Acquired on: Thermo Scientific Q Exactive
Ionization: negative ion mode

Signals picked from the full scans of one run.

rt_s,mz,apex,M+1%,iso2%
610,102.056,5.9e4,-,-
610,121.004,5.4e4,-,-
610,165.022,4.3e4,-,-
611,116.928,4.1e5,-,-
611,212.834,3.6e5,-,-
611,77.015,2.4e5,-,-
611,90.971,1.8e5,-,-
611,151.040,9.6e4,-,-
611,204.970,6.0e4,-,-
611,135.956,5.0e4,-,-
611,110.036,4.7e4,-,-
611,159.869,4.1e4,-,-
613,88.004,1.3e5,-,-
613,123.858,7.1e4,-,-
613,131.994,6.8e4,-,-
614,198.954,5.4e4,-,-
614,84.009,5.3e4,-,-
615,199.055,3.5e5,-,-
615,128.072,3.1e5,-,-
615,213.015,4.5e4,-,-
617,301.120,1.0e5,-,-
617,171.957,4.7e4,-,-
618,148.101,2.9e5,-,-
618,286.078,9.2e4,-,-
618,205.867,7.5e4,-,-
620,175.984,3.5e5,-,-
620,244.031,1.1e5,-,-
620,140.964,8.4e4,-,-
620,180.926,4.3e4,-,-
622,206.002,1.7e5,-,-
622,149.043,1.6e5,-,-
622,100.040,1.4e5,-,-
624,306.033,2.5e5,10,-
624,222.012,1.9e5,-,-
624,290.055,1.1e5,-,-
624,319.076,1.0e5,-,-
624,188.036,9.0e4,-,-
624,388.036,5.5e4,-,-
624,270.039,4.8e4,-,-
624,239.978,4.7e4,-,-
625,264.022,1.4e5,-,-
625,346.025,6.3e4,-,-
625,232.026,5.1e4,-,-
627,147.986,2.2e5,-,-
627,123.989,8.0e4,-,-
627,125.854,4.7e4,-,-
633,181.009,1.2e5,-,-
634,332.144,3.4e5,-,-
634,233.021,1.8e5,-,-
634,250.981,4.1e4,-,-
637,136.891,1.9e5,-,-
637,135.894,6.8e4,-,-
640,141.070,1.0e5,-,-
640,207.999,5.5e4,-,-
647,105.989,4.7e5,-,-
649,217.105,8.4e4,-,-
649,148.101,6.9e4,-,-
650,123.946,4.4e4,-,-
651,141.070,1.1e5,-,-
653,130.134,9.7e4,-,-
653,338.998,4.1e4,-,-
654,256.995,1.9e5,7,-
654,322.967,4.6e4,-,-
656,143.991,1.2e5,-,-
656,240.964,6.6e4,-,-
657,381.009,5.0e4,-,-
660,148.906,1.0e5,-,-
660,122.024,4.9e4,-,-
663,179.989,3.5e5,11,-
665,141.069,1.1e5,-,-
666,284.051,9.1e4,-,-
668,163.040,4.4e5,11,-
668,238.025,3.0e5,9,28
668,93.034,2.5e5,7,-
668,361.140,1.8e5,18,-
668,405.104,1.5e5,19,-
668,459.108,1.2e5,22,-
668,181.064,1.2e5,-,-
668,276.054,1.0e5,-,-
668,580.161,1.0e5,22,-
668,339.059,7.2e4,-,-
668,216.043,6.8e4,-,-
668,399.096,6.2e4,-,-
668,541.111,5.1e4,-,-
668,481.090,5.0e4,-,-
668,148.970,4.5e4,-,-
668,435.064,4.5e4,-,-
668,586.178,4.4e4,-,-
668,441.081,4.4e4,-,-
668,443.131,4.3e4,-,-
669,119.050,3.2e5,9,-
669,278.034,2.1e5,-,-
669,399.087,6.6e4,-,-
670,180.143,4.4e5,10,-
670,202.048,2.3e5,11,-
670,322.078,1.7e5,13,15
670,344.072,8.2e4,17,-
672,420.059,1.2e5,-,-
672,148.906,1.1e5,-,-
672,360.038,8.8e4,-,-
